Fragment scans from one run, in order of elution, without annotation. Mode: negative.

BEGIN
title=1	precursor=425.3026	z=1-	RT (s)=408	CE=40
  Peak m/z  rel. int.
    68.995        107
   108.990         87
   112.985        144
   157.099        170
   174.957        102
   240.990        103
   247.210        234
   266.989         94
   276.990        108
   278.986        112
   288.939         96
   288.994        164
   290.991        212
   297.000        118
   300.984        205
   314.991         88
   316.990        128
   318.986        109
   324.997        241
   336.994        112
   338.993         85
   344.999        222
   357.267         82
   361.286       1000
   364.994        642
   379.151        154
   384.999        541
   405.001        589
END

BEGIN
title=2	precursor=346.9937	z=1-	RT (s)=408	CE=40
  Peak m/z  rel. int.
    68.995         66
   116.996         99
   157.900         46
   178.995         48
   180.992         56
   190.994         77
   205.203         59
   228.991         82
   238.996        115
   240.989        429
   256.986         60
   259.003        184
   266.990        105
   276.992         64
   278.991        436
   280.985        106
   286.998        181
   298.964         50
   298.998        178
   300.986        420
   306.987       1000
   318.986         48
   326.994        947
END

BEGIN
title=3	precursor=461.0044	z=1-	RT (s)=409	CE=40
  Peak m/z  rel. int.
    52.944         55
   136.019         59
   300.976        173
   302.991         90
   312.993         65
   314.989        139
   326.988         65
   333.002         96
   334.996         70
   352.990        181
   377.016         61
   380.989        218
   400.995        287
   421.003        359
   440.995        470
   461.009       1000
END

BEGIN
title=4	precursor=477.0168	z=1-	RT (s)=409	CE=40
  Peak m/z  rel. int.
    78.958        168
   107.133         73
   108.990         71
   214.864       1000
   237.756         92
   264.992         84
   290.988        106
   300.988        325
   302.990        141
   340.986         84
   348.992         98
   350.991         93
   352.988         94
   356.993         74
   376.991        223
   388.993         68
   396.999        256
   402.857         75
   417.001        231
   437.009        314
   457.010        272
END

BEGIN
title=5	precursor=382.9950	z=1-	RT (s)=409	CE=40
  Peak m/z  rel. int.
   110.975        404
   140.996         79
   150.955         79
   178.949        177
   178.964        255
   178.993         65
   216.991         83
   226.996        110
   228.991         79
   247.001         62
   256.986         59
   266.990        177
   274.996         75
   276.991         83
   278.988         81
   283.002         94
   295.004         87
   300.984        143
   302.992        310
   314.991        251
   315.254        560
   316.988        155
   322.997        254
   334.999         69
   342.991        361
   362.938         79
   362.997        400
   383.000       1000
END

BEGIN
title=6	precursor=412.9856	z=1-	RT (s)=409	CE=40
  Peak m/z  rel. int.
   116.995        139
   168.991        273
   178.994        134
   216.991        141
   228.990        180
   240.994        300
   256.987        207
   264.993        267
   266.988        146
   276.994        299
   278.989        200
   285.001        148
   292.987        197
   300.981        139
   302.990        202
   304.988        160
   306.988        280
   312.997        323
   316.985        111
   324.993        172
   326.991        123
   328.985        133
   332.996        422
   352.992       1000
   364.992        182
   368.981        125
   372.997        851
   392.995        735
END

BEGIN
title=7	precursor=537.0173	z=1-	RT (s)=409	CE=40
  Peak m/z  rel. int.
   112.986        509
   271.004        192
   300.987       1000
   335.958        188
   352.984        305
   372.996        352
   377.749        179
   388.991        289
   436.990        402
   456.990        226
   461.184        207
   497.004        311
   517.011        304
   537.019        739
END

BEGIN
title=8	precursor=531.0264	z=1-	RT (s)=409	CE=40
  Peak m/z  rel. int.
    59.013        236
   102.948        117
   146.939        275
   174.958        132
   195.964        112
   203.118        121
   216.866       1000
   240.990        141
   290.991        128
   300.991        267
   328.689        138
   367.005        127
   407.007        130
   426.985        129
   430.997        162
   451.002        322
   470.995        194
   490.991        208
   511.010        230
END

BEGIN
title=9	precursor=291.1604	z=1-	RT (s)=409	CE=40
  Peak m/z  rel. int.
   108.990         32
   112.985         92
   140.995         32
   154.974         35
   154.993         39
   160.090         69
   162.106         49
   166.994         46
   194.096         29
   202.992        111
   204.988        144
   205.160         83
   214.227         44
   214.252        194
   219.175         95
   223.001         66
   230.990         65
   235.170        114
   240.990         95
   242.990         48
   245.158         62
   250.993        159
   263.166        662
   270.983         73
   271.009        107
   291.164       1000
END

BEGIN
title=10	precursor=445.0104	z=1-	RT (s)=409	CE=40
  Peak m/z  rel. int.
    79.956         88
   104.954        369
   110.976        140
   112.984        414
   152.996        141
   174.958         88
   214.994        214
   215.020       1000
   240.933        197
   240.991        141
   252.994        113
   273.153        100
   276.994        151
   290.991        262
   296.998        118
   300.977        187
   301.013        136
   316.989        100
   318.985        199
   324.993        154
   344.998        211
   356.987        105
   364.993        495
   377.197        187
   377.677         92
   384.989        459
   404.996        491
   424.994        646
END

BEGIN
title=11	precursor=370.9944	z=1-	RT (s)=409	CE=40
  Peak m/z  rel. int.
    92.995         68
   112.986         60
   116.995         61
   166.926        126
   214.994         63
   215.251        480
   216.992         58
   223.031        156
   234.915         59
   242.989         74
   252.993         61
   254.987         76
   262.996         79
   264.993        133
   266.988         65
   271.001         64
   283.003         98
   290.992        146
   301.001        141
   302.985        383
   304.983        192
   310.999        129
   313.240         90
   322.994         87
   330.989        280
   342.267         65
   350.995        500
   370.990       1000
END

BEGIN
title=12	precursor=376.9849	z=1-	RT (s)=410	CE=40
  Peak m/z  rel. int.
    59.013        118
    80.964        311
    92.995        125
    96.960        187
   104.953        310
   214.900        117
   214.939        230
   240.933        109
   240.988        275
   245.116        295
   247.208        132
   268.987        147
   273.146        378
   276.993        137
   288.995        253
   290.986        476
   291.200        224
   295.228        314
   296.994        261
   300.984         98
   309.000        114
   309.206       1000
   316.994        286
   328.988        168
   331.189        464
   336.999        361
   356.986        605
   357.020        185
END

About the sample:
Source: Triticum aestivum
Acquired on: Thermo Q Exactive HF-X Orbitrap
Strain: Zhoumai 22
Material: grain
Extract: 80% methanol
Method: negative polarity, C18
Run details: sample source: wheat grains; cultivar: ZM22
Study: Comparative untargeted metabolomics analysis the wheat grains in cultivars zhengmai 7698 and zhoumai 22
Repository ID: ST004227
